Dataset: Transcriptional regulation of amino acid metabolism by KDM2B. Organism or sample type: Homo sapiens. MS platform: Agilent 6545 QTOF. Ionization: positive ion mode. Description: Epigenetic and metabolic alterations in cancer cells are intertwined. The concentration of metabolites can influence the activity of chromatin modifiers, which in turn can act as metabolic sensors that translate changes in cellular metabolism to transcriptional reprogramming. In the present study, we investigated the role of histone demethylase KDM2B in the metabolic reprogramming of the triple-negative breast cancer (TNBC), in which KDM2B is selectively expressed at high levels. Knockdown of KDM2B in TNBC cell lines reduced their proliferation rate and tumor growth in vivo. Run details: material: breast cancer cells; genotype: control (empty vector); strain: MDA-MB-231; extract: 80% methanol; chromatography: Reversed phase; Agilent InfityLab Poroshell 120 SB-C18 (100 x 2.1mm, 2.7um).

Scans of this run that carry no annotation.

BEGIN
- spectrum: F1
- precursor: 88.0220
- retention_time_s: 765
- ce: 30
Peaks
Mz=70.0662, ab=100
Mz=72.9988, ab=11
Mz=69.0707, ab=8
Mz=56.0502, ab=5
END

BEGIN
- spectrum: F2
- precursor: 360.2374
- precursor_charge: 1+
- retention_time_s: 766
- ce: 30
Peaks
Mz=88.0763, ab=100
Mz=113.0603, ab=99
Mz=101.0603, ab=93
Mz=97.0654, ab=92
Mz=137.0965, ab=88
Mz=99.0443, ab=76
Mz=59.0502, ab=71
Mz=111.0810, ab=71
Mz=183.1732, ab=69
Mz=115.0753, ab=66
END

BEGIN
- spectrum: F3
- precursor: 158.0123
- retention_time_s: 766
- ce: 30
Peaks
Mz=102.0924, ab=100
Mz=57.0709, ab=19
Mz=84.9605, ab=12
Mz=116.1078, ab=3
Mz=72.0451, ab=3
END

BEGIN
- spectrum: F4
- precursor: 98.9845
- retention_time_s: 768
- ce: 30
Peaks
Mz=98.9845, ab=100
Mz=83.0862, ab=1
Mz=70.0662, ab=1
Mz=71.0499, ab=1
Mz=55.0552, ab=1
Mz=82.0290, ab=1
Mz=58.0299, ab=1
END

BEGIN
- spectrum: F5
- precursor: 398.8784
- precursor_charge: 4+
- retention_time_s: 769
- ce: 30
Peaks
Mz=140.1432, ab=100
Mz=601.5527, ab=19
Mz=1062.9512, ab=18
Mz=658.1201, ab=13
Mz=1175.0712, ab=12
Mz=602.0565, ab=10
Mz=545.4900, ab=9
Mz=950.8476, ab=9
Mz=141.1464, ab=8
Mz=657.6124, ab=8
END

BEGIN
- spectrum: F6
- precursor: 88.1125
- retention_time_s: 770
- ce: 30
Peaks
Mz=70.0662, ab=100
Mz=72.9988, ab=11
Mz=56.0502, ab=5
Mz=60.0818, ab=5
END

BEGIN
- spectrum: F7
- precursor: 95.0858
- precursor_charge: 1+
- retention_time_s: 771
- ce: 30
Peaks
Mz=95.0862, ab=100
Mz=67.0552, ab=83
Mz=93.0708, ab=17
Mz=55.0552, ab=14
END

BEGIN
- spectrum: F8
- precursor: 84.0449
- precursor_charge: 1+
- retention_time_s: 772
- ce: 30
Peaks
Mz=84.0454, ab=100
Mz=56.0503, ab=21
Mz=55.0552, ab=19
Mz=71.9525, ab=1
END

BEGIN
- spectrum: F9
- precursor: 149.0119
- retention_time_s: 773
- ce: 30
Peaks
Mz=84.9603, ab=100
Mz=55.9584, ab=17
END

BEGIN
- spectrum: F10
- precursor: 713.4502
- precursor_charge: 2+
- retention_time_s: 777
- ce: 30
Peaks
Mz=158.1170, ab=100
Mz=116.1076, ab=26
Mz=113.0602, ab=9
Mz=398.2536, ab=8
Mz=159.1214, ab=6
Mz=140.1441, ab=6
Mz=380.2468, ab=5
Mz=777.1055, ab=4
Mz=210.1480, ab=4
Mz=239.6376, ab=3
END

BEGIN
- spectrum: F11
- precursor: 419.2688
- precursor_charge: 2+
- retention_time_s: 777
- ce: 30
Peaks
Mz=83.0502, ab=100
Mz=158.1171, ab=72
Mz=116.1076, ab=14
Mz=71.0862, ab=9
Mz=98.0974, ab=9
Mz=149.0229, ab=7
Mz=159.1213, ab=5
Mz=113.0600, ab=5
Mz=85.1016, ab=5
Mz=115.0762, ab=5
END

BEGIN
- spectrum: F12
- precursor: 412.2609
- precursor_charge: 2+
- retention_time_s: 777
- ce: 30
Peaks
Mz=83.0496, ab=100
Mz=144.1015, ab=39
Mz=102.0553, ab=7
Mz=142.1221, ab=6
Mz=115.0752, ab=5
Mz=84.0813, ab=5
Mz=398.2547, ab=4
Mz=127.0758, ab=3
END

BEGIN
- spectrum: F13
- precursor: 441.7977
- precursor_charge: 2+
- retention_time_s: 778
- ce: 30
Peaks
Mz=83.0496, ab=100
Mz=158.1172, ab=85
Mz=116.1078, ab=17
Mz=115.0754, ab=11
Mz=98.0969, ab=9
Mz=127.0758, ab=8
Mz=159.1216, ab=7
Mz=113.0601, ab=5
Mz=72.0816, ab=4
Mz=84.0528, ab=4
END

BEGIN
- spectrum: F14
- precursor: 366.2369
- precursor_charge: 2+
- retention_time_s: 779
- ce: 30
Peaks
Mz=83.0502, ab=100
Mz=158.1172, ab=75
Mz=116.1077, ab=12
Mz=142.1223, ab=7
Mz=115.0751, ab=7
Mz=98.0966, ab=7
Mz=159.1216, ab=5
Mz=84.0534, ab=5
Mz=127.0758, ab=5
Mz=113.0602, ab=4
END

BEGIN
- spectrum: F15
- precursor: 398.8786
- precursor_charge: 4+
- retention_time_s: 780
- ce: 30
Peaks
Mz=140.1431, ab=100
Mz=1062.9565, ab=17
Mz=602.0563, ab=16
Mz=601.5555, ab=13
Mz=658.1227, ab=12
Mz=950.8384, ab=10
Mz=657.6106, ab=9
Mz=1063.9749, ab=9
Mz=141.1470, ab=9
Mz=1175.0757, ab=9
END

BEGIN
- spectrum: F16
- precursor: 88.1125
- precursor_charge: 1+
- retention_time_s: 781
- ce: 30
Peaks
Mz=70.0662, ab=100
Mz=72.9987, ab=14
Mz=56.0506, ab=5
Mz=69.0707, ab=5
Mz=60.0818, ab=5
END

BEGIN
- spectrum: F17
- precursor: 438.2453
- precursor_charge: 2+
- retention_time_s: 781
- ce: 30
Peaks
Mz=158.1171, ab=100
Mz=83.0495, ab=96
Mz=116.1075, ab=38
Mz=717.3973, ab=21
Mz=71.0863, ab=15
Mz=85.1018, ab=13
Mz=98.0967, ab=13
Mz=117.0738, ab=11
Mz=302.2947, ab=11
Mz=140.1441, ab=9
END

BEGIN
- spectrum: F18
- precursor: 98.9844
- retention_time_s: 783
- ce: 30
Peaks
Mz=98.9845, ab=100
Mz=83.0862, ab=1
Mz=70.0657, ab=1
Mz=55.0548, ab=1
Mz=71.0499, ab=1
Mz=69.0342, ab=1
Mz=56.0506, ab=1
Mz=72.0452, ab=1
Mz=66.0551, ab=1
Mz=70.9433, ab=1
END

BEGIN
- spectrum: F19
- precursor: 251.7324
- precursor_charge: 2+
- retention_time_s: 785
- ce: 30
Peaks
Mz=195.6709, ab=100
Mz=98.9843, ab=36
Mz=57.0709, ab=19
Mz=196.1727, ab=19
Mz=390.3378, ab=17
Mz=251.7339, ab=17
Mz=219.0487, ab=16
Mz=70.3295, ab=10
Mz=373.3106, ab=9
Mz=233.1170, ab=6
END

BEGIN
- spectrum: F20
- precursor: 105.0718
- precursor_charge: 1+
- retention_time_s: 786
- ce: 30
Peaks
Mz=91.0568, ab=100
Mz=73.0462, ab=59
Mz=105.0706, ab=55
Mz=60.0818, ab=18
Mz=53.0394, ab=13
END

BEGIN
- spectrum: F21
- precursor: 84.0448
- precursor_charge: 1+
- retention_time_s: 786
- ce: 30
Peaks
Mz=84.0454, ab=100
Mz=56.0503, ab=21
Mz=55.0552, ab=16
Mz=53.0394, ab=1
Mz=71.9531, ab=1
Mz=56.9660, ab=1
END

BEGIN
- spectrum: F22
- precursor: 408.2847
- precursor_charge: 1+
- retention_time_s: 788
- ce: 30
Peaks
Mz=376.2624, ab=100
Mz=377.2613, ab=16
END

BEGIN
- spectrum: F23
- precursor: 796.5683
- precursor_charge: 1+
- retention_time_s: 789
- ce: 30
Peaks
Mz=376.2627, ab=100
Mz=377.2617, ab=15
Mz=421.3189, ab=4
END

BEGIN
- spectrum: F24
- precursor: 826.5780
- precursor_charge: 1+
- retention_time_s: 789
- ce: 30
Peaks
Mz=376.2627, ab=100
Mz=377.2619, ab=14
Mz=74.0971, ab=4
END

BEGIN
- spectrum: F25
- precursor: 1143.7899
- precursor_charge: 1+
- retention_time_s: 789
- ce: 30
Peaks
Mz=376.2626, ab=100
Mz=377.2617, ab=12
END

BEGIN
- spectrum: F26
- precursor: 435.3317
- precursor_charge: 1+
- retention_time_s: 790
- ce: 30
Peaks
Mz=60.0818, ab=100
Mz=376.2610, ab=20
Mz=71.0863, ab=4
END

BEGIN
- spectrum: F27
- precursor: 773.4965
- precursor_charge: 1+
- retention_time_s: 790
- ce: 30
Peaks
Mz=398.2386, ab=100
Mz=399.2431, ab=12
END

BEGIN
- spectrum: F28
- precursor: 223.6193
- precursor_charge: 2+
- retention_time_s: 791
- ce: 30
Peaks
Mz=216.6125, ab=100
Mz=207.6082, ab=29
Mz=217.1152, ab=23
Mz=223.6208, ab=23
Mz=226.0441, ab=10
Mz=149.0236, ab=7
Mz=208.1087, ab=7
END

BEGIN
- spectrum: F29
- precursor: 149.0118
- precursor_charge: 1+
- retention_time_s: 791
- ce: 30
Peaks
Mz=84.9605, ab=100
Mz=69.0478, ab=18
Mz=138.8735, ab=18
END

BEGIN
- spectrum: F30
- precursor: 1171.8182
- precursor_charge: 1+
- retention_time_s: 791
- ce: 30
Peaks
Mz=376.2563, ab=100
Mz=421.3192, ab=18
Mz=377.2606, ab=13
END

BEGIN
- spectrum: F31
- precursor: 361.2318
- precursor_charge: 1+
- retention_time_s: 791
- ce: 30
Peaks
Mz=304.1929, ab=100
Mz=125.1418, ab=59
Mz=340.7709, ab=58
Mz=336.6617, ab=56
Mz=303.0789, ab=55
Mz=85.0564, ab=54
END

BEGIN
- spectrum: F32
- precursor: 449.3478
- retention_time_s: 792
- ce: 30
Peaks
Mz=74.0977, ab=100
Mz=376.2610, ab=6
END

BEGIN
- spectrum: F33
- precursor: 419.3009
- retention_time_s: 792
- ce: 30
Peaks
Mz=376.2625, ab=100
Mz=377.2613, ab=14
Mz=71.0863, ab=4
END

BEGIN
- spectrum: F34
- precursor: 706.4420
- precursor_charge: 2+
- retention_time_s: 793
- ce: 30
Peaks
Mz=158.1171, ab=100
Mz=116.1077, ab=23
Mz=98.0966, ab=11
Mz=159.1215, ab=7
Mz=446.2770, ab=7
Mz=113.0601, ab=6
Mz=603.3780, ab=4
Mz=115.0764, ab=4
Mz=398.2536, ab=3
END

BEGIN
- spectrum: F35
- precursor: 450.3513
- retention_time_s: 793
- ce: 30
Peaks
Mz=376.2627, ab=100
Mz=74.0971, ab=35
END

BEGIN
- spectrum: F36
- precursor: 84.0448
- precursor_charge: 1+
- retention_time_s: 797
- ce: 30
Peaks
Mz=84.0454, ab=100
Mz=56.0503, ab=22
Mz=55.0552, ab=18
Mz=71.9525, ab=1
Mz=56.9655, ab=1
END

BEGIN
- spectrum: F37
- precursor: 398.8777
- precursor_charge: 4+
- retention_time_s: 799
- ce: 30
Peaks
Mz=140.1430, ab=100
Mz=601.5522, ab=19
Mz=1062.9469, ab=16
Mz=602.0580, ab=12
Mz=1176.0967, ab=12
Mz=950.8384, ab=9
Mz=658.1227, ab=9
Mz=141.1470, ab=9
Mz=545.4928, ab=9
Mz=657.6266, ab=8
END

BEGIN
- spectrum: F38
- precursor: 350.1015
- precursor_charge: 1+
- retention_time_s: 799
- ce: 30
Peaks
Mz=332.0909, ab=100
Mz=333.0724, ab=73
Mz=350.1041, ab=10
Mz=334.0810, ab=7
Mz=170.0724, ab=7
Mz=214.0607, ab=4
Mz=307.0968, ab=4
END

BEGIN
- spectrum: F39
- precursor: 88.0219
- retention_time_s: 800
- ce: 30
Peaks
Mz=70.0663, ab=100
Mz=72.9987, ab=13
Mz=69.0707, ab=9
Mz=56.0507, ab=6
Mz=60.0818, ab=5
END

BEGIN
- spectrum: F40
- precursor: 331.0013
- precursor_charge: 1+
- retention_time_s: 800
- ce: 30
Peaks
Mz=98.9845, ab=100
Mz=176.9903, ab=7
Mz=88.0764, ab=5
Mz=174.9928, ab=5
Mz=203.1067, ab=4
Mz=58.0659, ab=4
Mz=100.9891, ab=3
END

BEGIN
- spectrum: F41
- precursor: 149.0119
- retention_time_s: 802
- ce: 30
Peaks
Mz=84.9604, ab=100
Mz=121.0291, ab=29
Mz=118.0591, ab=14
END

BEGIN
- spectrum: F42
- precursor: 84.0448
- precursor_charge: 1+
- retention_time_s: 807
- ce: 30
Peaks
Mz=84.0454, ab=100
Mz=56.0503, ab=22
Mz=55.0552, ab=16
Mz=56.9655, ab=1
Mz=68.0254, ab=1
Mz=71.9525, ab=1
END

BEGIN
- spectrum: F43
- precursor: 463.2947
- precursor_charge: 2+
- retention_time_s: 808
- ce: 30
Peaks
Mz=83.0495, ab=100
Mz=89.0605, ab=52
Mz=246.1713, ab=23
Mz=142.1222, ab=16
Mz=127.0759, ab=9
Mz=71.0863, ab=6
Mz=115.0753, ab=5
Mz=97.0654, ab=5
Mz=158.1173, ab=5
Mz=123.0804, ab=4
END

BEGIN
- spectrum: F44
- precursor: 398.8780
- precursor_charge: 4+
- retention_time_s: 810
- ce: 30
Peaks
Mz=140.1430, ab=100
Mz=1062.9417, ab=15
Mz=602.0562, ab=13
Mz=601.5511, ab=13
Mz=1063.9701, ab=10
Mz=950.8384, ab=9
Mz=1176.0696, ab=8
Mz=141.1470, ab=8
Mz=658.1227, ab=8
Mz=1175.1138, ab=7
END

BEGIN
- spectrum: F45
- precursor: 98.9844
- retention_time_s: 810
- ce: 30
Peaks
Mz=98.9845, ab=100
Mz=83.0862, ab=1
Mz=55.0552, ab=1
Mz=80.9746, ab=1
Mz=71.0499, ab=1
Mz=70.0657, ab=1
Mz=82.0297, ab=1
Mz=58.0659, ab=1
END

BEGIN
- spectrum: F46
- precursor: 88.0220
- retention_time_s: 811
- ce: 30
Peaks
Mz=70.0662, ab=100
Mz=72.9988, ab=14
Mz=69.0707, ab=7
Mz=60.0818, ab=7
Mz=56.0503, ab=7
END

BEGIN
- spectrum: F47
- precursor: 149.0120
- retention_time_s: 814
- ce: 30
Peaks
Mz=84.9605, ab=100
Mz=121.0291, ab=16
Mz=59.9931, ab=15
Mz=126.1342, ab=15
END

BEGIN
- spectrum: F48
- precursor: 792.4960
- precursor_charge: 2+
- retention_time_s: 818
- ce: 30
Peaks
Mz=158.1173, ab=100
Mz=116.1069, ab=20
Mz=398.2507, ab=8
Mz=159.1215, ab=6
Mz=113.0605, ab=5
Mz=380.2433, ab=4
Mz=127.0765, ab=3
Mz=446.2726, ab=3
END

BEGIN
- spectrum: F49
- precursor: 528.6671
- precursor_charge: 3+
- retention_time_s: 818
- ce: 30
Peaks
Mz=158.1179, ab=100
Mz=116.0706, ab=18
Mz=416.2605, ab=7
Mz=159.1221, ab=7
Mz=113.0591, ab=6
Mz=398.2536, ab=6
Mz=127.0745, ab=4
Mz=446.2761, ab=4
Mz=665.4207, ab=4
END

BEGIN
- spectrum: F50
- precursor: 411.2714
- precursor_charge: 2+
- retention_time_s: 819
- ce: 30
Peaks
Mz=83.0502, ab=100
Mz=158.1171, ab=63
Mz=116.1077, ab=17
Mz=98.0966, ab=7
Mz=72.0816, ab=5
Mz=115.0763, ab=5
Mz=84.0533, ab=5
Mz=159.1215, ab=5
Mz=113.0601, ab=4
Mz=127.0756, ab=4
END

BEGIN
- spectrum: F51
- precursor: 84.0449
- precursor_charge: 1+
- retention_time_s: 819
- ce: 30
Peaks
Mz=84.0454, ab=100
Mz=56.0503, ab=20
Mz=55.0552, ab=18
Mz=71.9531, ab=2
Mz=71.0658, ab=1
Mz=68.0254, ab=1
Mz=56.9655, ab=1
Mz=53.0394, ab=1
Mz=67.0552, ab=1
END

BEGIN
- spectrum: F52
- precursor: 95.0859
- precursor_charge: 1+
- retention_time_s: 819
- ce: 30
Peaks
Mz=95.0862, ab=100
Mz=67.0553, ab=87
Mz=55.0552, ab=17
Mz=68.0504, ab=10
Mz=93.0708, ab=10
END

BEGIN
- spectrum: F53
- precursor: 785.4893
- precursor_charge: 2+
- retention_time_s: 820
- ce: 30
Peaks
Mz=158.1172, ab=100
Mz=116.1069, ab=19
Mz=398.2578, ab=8
Mz=159.1213, ab=7
Mz=113.0605, ab=5
Mz=446.2706, ab=5
Mz=591.3804, ab=4
Mz=380.2422, ab=4
Mz=127.0763, ab=4
Mz=416.2687, ab=3
END

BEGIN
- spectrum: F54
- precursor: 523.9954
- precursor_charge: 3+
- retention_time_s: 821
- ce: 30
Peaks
Mz=158.1176, ab=100
Mz=116.0707, ab=15
Mz=159.1214, ab=9
Mz=591.3863, ab=8
Mz=573.3803, ab=6
Mz=113.0602, ab=6
Mz=398.2536, ab=6
Mz=416.2624, ab=6
Mz=506.9643, ab=5
Mz=127.0759, ab=4
END

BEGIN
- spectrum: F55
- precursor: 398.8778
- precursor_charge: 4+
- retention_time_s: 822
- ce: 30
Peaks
Mz=140.1430, ab=100
Mz=601.5513, ab=14
Mz=1062.9504, ab=14
Mz=602.0568, ab=13
Mz=657.6075, ab=11
Mz=658.1227, ab=9
Mz=1175.0757, ab=9
Mz=545.4928, ab=8
Mz=141.1470, ab=8
Mz=1063.9749, ab=8
END

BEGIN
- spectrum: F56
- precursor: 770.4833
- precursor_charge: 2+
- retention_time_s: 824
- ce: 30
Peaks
Mz=158.1173, ab=100
Mz=116.1078, ab=20
Mz=159.1212, ab=7
Mz=113.0602, ab=5
Mz=127.0759, ab=4
Mz=398.2536, ab=3
END

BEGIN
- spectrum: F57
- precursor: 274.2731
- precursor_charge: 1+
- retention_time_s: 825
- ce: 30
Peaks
Mz=274.2727, ab=100
Mz=256.2638, ab=2
Mz=88.0763, ab=2
Mz=106.0871, ab=2
Mz=71.0863, ab=2
Mz=57.0705, ab=2
Mz=95.0863, ab=1
Mz=239.1283, ab=1
Mz=109.1014, ab=1
Mz=83.0862, ab=1
END

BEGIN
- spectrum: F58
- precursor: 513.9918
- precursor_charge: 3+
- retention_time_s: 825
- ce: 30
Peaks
Mz=158.1171, ab=100
Mz=116.1075, ab=17
Mz=159.1214, ab=10
Mz=591.3863, ab=7
Mz=113.0602, ab=5
Mz=142.1223, ab=4
Mz=125.0966, ab=3
Mz=123.0804, ab=3
Mz=398.2536, ab=3
END

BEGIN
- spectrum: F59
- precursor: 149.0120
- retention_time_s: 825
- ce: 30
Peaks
Mz=84.9608, ab=100
Mz=76.7966, ab=22
Mz=125.2640, ab=19
END

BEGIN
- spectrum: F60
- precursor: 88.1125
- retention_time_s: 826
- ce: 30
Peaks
Mz=70.0657, ab=100
Mz=72.9988, ab=16
Mz=56.0502, ab=5
Mz=60.0818, ab=5
Mz=69.0707, ab=4
Mz=72.0452, ab=4
END

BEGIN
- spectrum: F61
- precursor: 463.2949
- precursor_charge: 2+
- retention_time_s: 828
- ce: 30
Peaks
Mz=83.0496, ab=100
Mz=89.0604, ab=54
Mz=142.1221, ab=21
Mz=246.1710, ab=21
Mz=127.0757, ab=9
Mz=116.1076, ab=9
Mz=158.1169, ab=7
Mz=115.0752, ab=5
Mz=84.0534, ab=4
Mz=99.0808, ab=4
END

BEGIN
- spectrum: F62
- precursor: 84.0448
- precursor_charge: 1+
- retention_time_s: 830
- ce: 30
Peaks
Mz=84.0447, ab=100
Mz=56.0503, ab=22
Mz=55.0552, ab=16
Mz=71.9525, ab=1
Mz=71.0653, ab=1
Mz=68.0249, ab=1
END

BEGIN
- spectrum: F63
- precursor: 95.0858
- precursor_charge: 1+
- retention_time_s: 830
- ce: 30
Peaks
Mz=95.0862, ab=100
Mz=67.0551, ab=59
Mz=55.0552, ab=18
Mz=71.9288, ab=16
Mz=93.0708, ab=14
END

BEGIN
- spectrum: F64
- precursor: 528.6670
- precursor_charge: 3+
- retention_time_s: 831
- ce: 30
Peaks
Mz=158.1172, ab=100
Mz=116.1069, ab=21
Mz=159.1216, ab=8
Mz=113.0606, ab=6
Mz=446.2722, ab=5
Mz=127.0758, ab=4
Mz=665.4285, ab=4
Mz=142.1222, ab=3
END

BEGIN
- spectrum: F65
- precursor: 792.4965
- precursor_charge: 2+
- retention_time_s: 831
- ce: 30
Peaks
Mz=158.1172, ab=100
Mz=116.1069, ab=23
Mz=159.1213, ab=7
Mz=113.0605, ab=6
Mz=446.2718, ab=4
Mz=127.0760, ab=4
END

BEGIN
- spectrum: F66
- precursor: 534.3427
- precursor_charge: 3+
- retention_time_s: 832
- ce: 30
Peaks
Mz=158.1179, ab=100
Mz=116.1076, ab=23
Mz=159.1195, ab=9
Mz=162.0551, ab=8
Mz=113.0602, ab=5
Mz=537.7107, ab=5
Mz=127.0745, ab=4
Mz=997.5107, ab=4
Mz=230.7617, ab=4
Mz=265.8552, ab=4
END

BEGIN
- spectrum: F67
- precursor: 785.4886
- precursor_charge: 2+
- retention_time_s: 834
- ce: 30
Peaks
Mz=158.1172, ab=100
Mz=116.1069, ab=21
Mz=446.2711, ab=9
Mz=159.1215, ab=7
Mz=113.0605, ab=5
Mz=603.3881, ab=4
END

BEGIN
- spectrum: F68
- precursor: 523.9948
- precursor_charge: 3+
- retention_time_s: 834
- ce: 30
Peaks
Mz=158.1178, ab=100
Mz=116.1071, ab=17
Mz=591.3865, ab=9
Mz=159.1220, ab=6
Mz=113.0597, ab=5
Mz=446.2737, ab=5
Mz=127.0745, ab=4
Mz=416.2704, ab=3
END

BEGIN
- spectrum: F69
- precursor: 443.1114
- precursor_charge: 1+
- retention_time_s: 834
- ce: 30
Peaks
Mz=121.0289, ab=100
Mz=443.1102, ab=42
Mz=425.1000, ab=36
Mz=349.0694, ab=29
Mz=426.1077, ab=5
Mz=122.0329, ab=3
Mz=350.0736, ab=3
END

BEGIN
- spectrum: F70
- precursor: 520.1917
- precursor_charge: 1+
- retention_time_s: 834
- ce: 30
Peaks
Mz=206.0817, ab=100
Mz=239.0650, ab=92
Mz=59.0502, ab=30
Mz=148.0393, ab=20
Mz=163.0142, ab=8
Mz=181.0243, ab=7
Mz=207.0845, ab=6
Mz=89.0605, ab=6
Mz=57.0345, ab=5
Mz=88.0763, ab=4
END

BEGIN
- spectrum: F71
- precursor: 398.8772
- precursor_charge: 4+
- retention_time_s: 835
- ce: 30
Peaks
Mz=140.1432, ab=100
Mz=1062.9617, ab=15
Mz=1063.9749, ab=12
Mz=950.8384, ab=11
Mz=601.5547, ab=11
Mz=545.4928, ab=11
Mz=141.1470, ab=10
Mz=602.0588, ab=9
Mz=1175.0757, ab=9
Mz=1202.0845, ab=7
END

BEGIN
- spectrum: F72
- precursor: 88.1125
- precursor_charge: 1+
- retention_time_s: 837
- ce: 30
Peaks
Mz=70.0657, ab=100
Mz=72.9988, ab=15
Mz=56.0506, ab=5
Mz=60.0818, ab=5
Mz=71.0249, ab=4
Mz=69.0707, ab=4
END

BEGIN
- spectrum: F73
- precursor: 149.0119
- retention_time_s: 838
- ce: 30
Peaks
Mz=84.9604, ab=100
Mz=121.0291, ab=45
Mz=72.8983, ab=18
Mz=108.0669, ab=17
END

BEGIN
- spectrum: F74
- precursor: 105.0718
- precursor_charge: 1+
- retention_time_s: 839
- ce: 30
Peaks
Mz=91.0568, ab=100
Mz=73.0462, ab=58
Mz=105.0704, ab=38
Mz=60.0818, ab=11
Mz=90.0605, ab=6
Mz=103.0540, ab=5
Mz=53.0394, ab=5
Mz=58.0659, ab=5
Mz=57.0615, ab=4
END

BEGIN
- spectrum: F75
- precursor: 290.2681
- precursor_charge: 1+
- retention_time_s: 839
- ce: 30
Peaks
Mz=290.2682, ab=100
Mz=242.2481, ab=22
Mz=122.0815, ab=8
Mz=74.0608, ab=5
Mz=58.0660, ab=3
Mz=57.0708, ab=2
Mz=118.0870, ab=2
Mz=56.0503, ab=2
Mz=272.2596, ab=2
Mz=88.0760, ab=1
END

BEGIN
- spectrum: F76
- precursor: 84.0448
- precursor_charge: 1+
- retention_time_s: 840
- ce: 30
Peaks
Mz=84.0447, ab=100
Mz=56.0503, ab=20
Mz=55.0552, ab=18
Mz=78.0454, ab=1
Mz=53.9986, ab=1
END

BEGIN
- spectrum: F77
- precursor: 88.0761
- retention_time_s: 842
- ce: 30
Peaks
Mz=88.0763, ab=100
Mz=70.0662, ab=24
Mz=72.9987, ab=3
Mz=69.0708, ab=2
Mz=60.0818, ab=2
Mz=56.0502, ab=1
END

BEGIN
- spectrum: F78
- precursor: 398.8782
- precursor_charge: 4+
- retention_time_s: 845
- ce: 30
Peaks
Mz=140.1432, ab=100
Mz=601.5541, ab=15
Mz=1062.9620, ab=13
Mz=657.6106, ab=12
Mz=602.0588, ab=11
Mz=119.0853, ab=9
Mz=1063.9749, ab=9
Mz=545.4928, ab=9
Mz=950.8384, ab=8
Mz=545.9886, ab=7
END

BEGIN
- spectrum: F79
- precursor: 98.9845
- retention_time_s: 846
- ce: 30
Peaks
Mz=98.9845, ab=100
Mz=83.0862, ab=1
Mz=71.0499, ab=1
Mz=55.0552, ab=1
Mz=62.0419, ab=1
Mz=72.0452, ab=1
Mz=58.0659, ab=1
Mz=81.0707, ab=1
Mz=75.8781, ab=1
END

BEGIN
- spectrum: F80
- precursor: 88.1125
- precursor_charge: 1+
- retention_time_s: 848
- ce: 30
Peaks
Mz=70.0662, ab=100
Mz=72.9988, ab=16
Mz=69.0707, ab=4
Mz=56.0502, ab=4
Mz=60.0818, ab=4
Mz=68.0504, ab=3
Mz=71.0692, ab=3
END

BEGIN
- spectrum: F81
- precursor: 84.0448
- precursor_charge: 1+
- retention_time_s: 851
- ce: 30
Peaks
Mz=84.0454, ab=100
Mz=56.0503, ab=22
Mz=55.0552, ab=16
Mz=71.9525, ab=1
Mz=56.9660, ab=1
END

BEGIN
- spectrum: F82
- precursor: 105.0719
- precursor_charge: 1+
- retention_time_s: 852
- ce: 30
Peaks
Mz=91.0567, ab=100
Mz=73.0461, ab=49
Mz=105.0704, ab=27
Mz=60.0818, ab=20
Mz=69.9534, ab=16
Mz=90.0605, ab=10
Mz=53.0398, ab=7
END

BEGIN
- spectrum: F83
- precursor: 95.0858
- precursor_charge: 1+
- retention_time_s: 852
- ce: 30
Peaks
Mz=95.0862, ab=100
Mz=67.0553, ab=63
Mz=55.0552, ab=16
END

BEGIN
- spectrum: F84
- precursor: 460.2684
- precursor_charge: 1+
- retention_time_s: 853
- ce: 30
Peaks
Mz=119.0853, ab=100
Mz=135.0803, ab=29
Mz=120.0886, ab=5
Mz=129.0551, ab=4
Mz=230.2472, ab=4
Mz=147.0652, ab=3
Mz=69.0342, ab=3
END

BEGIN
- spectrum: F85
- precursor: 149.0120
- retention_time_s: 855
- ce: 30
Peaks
Mz=84.9604, ab=100
Mz=121.0291, ab=62
Mz=105.0348, ab=29
Mz=110.8704, ab=19
Mz=72.8971, ab=18
END

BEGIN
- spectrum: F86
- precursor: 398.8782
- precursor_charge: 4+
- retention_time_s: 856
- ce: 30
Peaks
Mz=140.1430, ab=100
Mz=1062.9598, ab=17
Mz=602.0588, ab=14
Mz=141.1470, ab=14
Mz=657.6106, ab=13
Mz=545.4928, ab=12
Mz=950.8384, ab=12
Mz=658.1227, ab=12
Mz=601.5547, ab=12
Mz=1175.0757, ab=11
END

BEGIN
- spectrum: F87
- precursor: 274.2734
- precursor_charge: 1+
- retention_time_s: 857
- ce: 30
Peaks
Mz=274.2727, ab=100
Mz=256.2094, ab=3
Mz=95.0863, ab=2
Mz=57.0709, ab=2
Mz=163.1485, ab=2
Mz=193.1239, ab=2
Mz=88.0763, ab=2
Mz=107.0859, ab=2
Mz=71.0863, ab=1
Mz=133.1011, ab=1
END

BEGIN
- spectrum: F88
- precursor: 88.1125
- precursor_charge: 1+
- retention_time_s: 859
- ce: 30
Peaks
Mz=70.0662, ab=100
Mz=72.9988, ab=14
Mz=56.0502, ab=6
Mz=60.0818, ab=5
Mz=69.0707, ab=4
Mz=71.0692, ab=3
Mz=68.0504, ab=3
END

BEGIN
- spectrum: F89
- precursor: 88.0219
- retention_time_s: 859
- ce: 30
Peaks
Mz=70.0662, ab=100
Mz=72.9987, ab=15
Mz=69.0707, ab=10
Mz=60.0818, ab=7
Mz=56.0506, ab=7
END

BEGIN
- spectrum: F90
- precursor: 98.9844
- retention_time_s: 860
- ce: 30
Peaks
Mz=98.9845, ab=100
Mz=71.0499, ab=2
Mz=83.0862, ab=1
Mz=70.0662, ab=1
Mz=58.0295, ab=1
Mz=55.0552, ab=1
Mz=80.9746, ab=1
Mz=69.0342, ab=1
Mz=83.9177, ab=1
END

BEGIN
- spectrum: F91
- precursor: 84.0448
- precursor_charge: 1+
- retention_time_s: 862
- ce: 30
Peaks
Mz=84.0454, ab=100
Mz=56.0503, ab=22
Mz=55.0553, ab=16
Mz=67.0552, ab=1
Mz=71.9525, ab=1
Mz=56.9655, ab=1
Mz=76.9436, ab=1
END

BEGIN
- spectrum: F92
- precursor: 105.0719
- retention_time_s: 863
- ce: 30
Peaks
Mz=91.0568, ab=100
Mz=73.0462, ab=46
Mz=105.0706, ab=16
Mz=60.0818, ab=15
Mz=90.0605, ab=8
Mz=62.0879, ab=4
END

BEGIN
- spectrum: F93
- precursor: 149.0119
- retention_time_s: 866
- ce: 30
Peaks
Mz=84.9604, ab=100
Mz=121.0291, ab=28
Mz=139.0926, ab=14
END

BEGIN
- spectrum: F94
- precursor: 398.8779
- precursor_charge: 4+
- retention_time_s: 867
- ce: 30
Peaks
Mz=140.1430, ab=100
Mz=602.0588, ab=14
Mz=1063.9749, ab=14
Mz=1062.9552, ab=12
Mz=658.1227, ab=11
Mz=601.5547, ab=11
Mz=545.4928, ab=11
Mz=1175.0757, ab=11
Mz=141.1470, ab=9
Mz=657.6106, ab=8
END

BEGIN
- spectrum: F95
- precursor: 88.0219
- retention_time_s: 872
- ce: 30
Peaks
Mz=70.0662, ab=100
Mz=72.9987, ab=13
Mz=69.0708, ab=10
Mz=56.0502, ab=7
Mz=60.0817, ab=6
END

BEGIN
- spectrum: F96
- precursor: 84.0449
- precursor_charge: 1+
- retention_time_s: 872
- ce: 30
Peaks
Mz=84.0454, ab=100
Mz=56.0503, ab=21
Mz=55.0552, ab=17
Mz=71.9525, ab=1
END

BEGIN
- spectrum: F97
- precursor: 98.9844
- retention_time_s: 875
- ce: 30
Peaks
Mz=98.9845, ab=100
Mz=71.0499, ab=1
Mz=55.0552, ab=1
Mz=83.0862, ab=1
Mz=58.0295, ab=1
Mz=70.0662, ab=1
END

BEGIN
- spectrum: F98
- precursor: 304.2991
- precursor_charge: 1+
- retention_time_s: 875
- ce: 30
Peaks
Mz=304.2985, ab=100
Mz=212.2377, ab=20
Mz=91.0551, ab=19
Mz=58.0660, ab=5
Mz=213.2415, ab=1
Mz=111.1176, ab=1
END

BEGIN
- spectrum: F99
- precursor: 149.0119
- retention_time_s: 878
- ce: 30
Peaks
Mz=84.9605, ab=100
Mz=70.0719, ab=94
Mz=121.0278, ab=28
Mz=82.0079, ab=17
Mz=142.1513, ab=16
END

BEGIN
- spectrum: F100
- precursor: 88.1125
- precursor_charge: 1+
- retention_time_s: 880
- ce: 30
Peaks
Mz=70.0662, ab=100
Mz=72.9988, ab=15
Mz=60.0818, ab=7
Mz=56.0502, ab=5
Mz=69.0707, ab=4
Mz=68.0504, ab=3
Mz=61.0116, ab=3
END

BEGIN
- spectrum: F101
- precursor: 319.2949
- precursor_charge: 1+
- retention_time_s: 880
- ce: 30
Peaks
Mz=242.2124, ab=100
Mz=155.0602, ab=56
Mz=191.0157, ab=25
Mz=103.0550, ab=15
Mz=210.1852, ab=14
Mz=145.0644, ab=13
Mz=58.0661, ab=9
Mz=255.2438, ab=9
Mz=143.0497, ab=8
Mz=243.2133, ab=6
END

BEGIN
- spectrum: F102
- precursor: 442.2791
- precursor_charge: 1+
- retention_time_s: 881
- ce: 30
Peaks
Mz=295.1172, ab=100
Mz=351.1817, ab=19
Mz=147.0652, ab=16
Mz=267.1219, ab=12
Mz=219.1748, ab=10
Mz=333.0763, ab=10
Mz=149.0593, ab=9
Mz=296.1196, ab=9
Mz=107.0494, ab=6
Mz=121.0288, ab=4
END

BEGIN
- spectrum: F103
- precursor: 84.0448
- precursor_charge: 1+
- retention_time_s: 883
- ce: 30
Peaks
Mz=84.0454, ab=100
Mz=56.0503, ab=20
Mz=55.0552, ab=16
Mz=71.9525, ab=1
Mz=56.9660, ab=1
Mz=68.0254, ab=1
Mz=72.9935, ab=1
END

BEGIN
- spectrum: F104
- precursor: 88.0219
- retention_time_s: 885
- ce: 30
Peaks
Mz=70.0662, ab=100
Mz=72.9987, ab=14
Mz=69.0707, ab=11
Mz=60.0817, ab=7
Mz=56.0502, ab=5
Mz=68.0504, ab=3
END

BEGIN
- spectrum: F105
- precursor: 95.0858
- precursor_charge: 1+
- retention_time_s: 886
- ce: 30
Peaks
Mz=95.0863, ab=100
Mz=67.0552, ab=74
Mz=55.0552, ab=18
Mz=72.8942, ab=9
END

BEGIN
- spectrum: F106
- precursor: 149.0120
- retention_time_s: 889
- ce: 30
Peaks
Mz=84.9605, ab=100
END

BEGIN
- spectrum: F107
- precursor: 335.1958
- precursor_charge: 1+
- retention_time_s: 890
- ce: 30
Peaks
Mz=247.1711, ab=100
Mz=219.1748, ab=77
Mz=248.1725, ab=10
Mz=57.0708, ab=5
Mz=220.1785, ab=4
Mz=191.0157, ab=3
END

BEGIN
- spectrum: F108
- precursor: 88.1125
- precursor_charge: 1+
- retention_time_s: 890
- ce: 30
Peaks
Mz=70.0657, ab=100
Mz=72.9988, ab=17
Mz=60.0818, ab=8
Mz=56.0502, ab=5
Mz=69.0707, ab=3
Mz=71.0692, ab=3
END

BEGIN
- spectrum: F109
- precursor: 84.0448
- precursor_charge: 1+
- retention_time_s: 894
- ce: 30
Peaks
Mz=84.0447, ab=100
Mz=56.0503, ab=21
Mz=55.0552, ab=18
Mz=56.9655, ab=1
Mz=53.0394, ab=1
END

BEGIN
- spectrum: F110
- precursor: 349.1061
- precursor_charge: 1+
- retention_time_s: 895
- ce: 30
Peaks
Mz=331.0955, ab=100
Mz=349.1063, ab=22
Mz=289.0851, ab=20
Mz=332.0975, ab=12
Mz=307.0970, ab=7
Mz=136.0614, ab=3
Mz=290.0879, ab=3
END

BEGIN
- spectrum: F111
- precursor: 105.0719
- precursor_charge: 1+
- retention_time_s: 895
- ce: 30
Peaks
Mz=91.0568, ab=100
Mz=73.0462, ab=55
Mz=105.0704, ab=20
Mz=60.0818, ab=18
Mz=70.8974, ab=10
Mz=90.0605, ab=10
Mz=72.0498, ab=4
Mz=53.0394, ab=4
END

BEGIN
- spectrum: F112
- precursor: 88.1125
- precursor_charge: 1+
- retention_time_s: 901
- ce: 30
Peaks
Mz=70.0662, ab=100
Mz=72.9988, ab=14
Mz=60.0818, ab=7
Mz=56.0502, ab=4
Mz=69.0707, ab=4
Mz=68.0504, ab=4
END

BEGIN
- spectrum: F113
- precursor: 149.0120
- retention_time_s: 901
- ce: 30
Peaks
Mz=84.9606, ab=100
Mz=121.0278, ab=27
Mz=68.0776, ab=17
Mz=55.9822, ab=14
END

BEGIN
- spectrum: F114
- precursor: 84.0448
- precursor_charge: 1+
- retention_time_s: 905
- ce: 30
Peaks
Mz=84.0454, ab=100
Mz=56.0503, ab=21
Mz=55.0552, ab=18
Mz=72.8942, ab=1
Mz=53.0394, ab=1
Mz=81.0686, ab=1
END

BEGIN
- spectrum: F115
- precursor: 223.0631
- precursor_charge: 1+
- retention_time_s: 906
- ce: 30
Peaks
Mz=107.0501, ab=100
Mz=57.0709, ab=15
Mz=223.0631, ab=14
Mz=149.0592, ab=10
Mz=121.0658, ab=4
Mz=207.0327, ab=4
Mz=108.0528, ab=3
END

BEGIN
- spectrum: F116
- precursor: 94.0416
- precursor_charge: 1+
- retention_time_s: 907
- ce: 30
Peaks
Mz=53.0394, ab=100
Mz=61.0293, ab=75
Mz=67.0552, ab=65
Mz=91.0543, ab=49
END

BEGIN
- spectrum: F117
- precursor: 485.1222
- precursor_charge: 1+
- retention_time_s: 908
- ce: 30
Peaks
Mz=409.1068, ab=100
Mz=410.1128, ab=25
Mz=121.0289, ab=13
Mz=333.0757, ab=9
Mz=58.0659, ab=4
Mz=427.1190, ab=4
Mz=179.0334, ab=3
Mz=443.1099, ab=3
Mz=411.1152, ab=3
Mz=485.1235, ab=3
END

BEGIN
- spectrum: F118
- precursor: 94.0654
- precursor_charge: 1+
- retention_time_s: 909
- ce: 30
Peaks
Mz=94.0657, ab=100
Mz=67.0552, ab=7
Mz=53.0394, ab=5
Mz=61.0293, ab=4
END
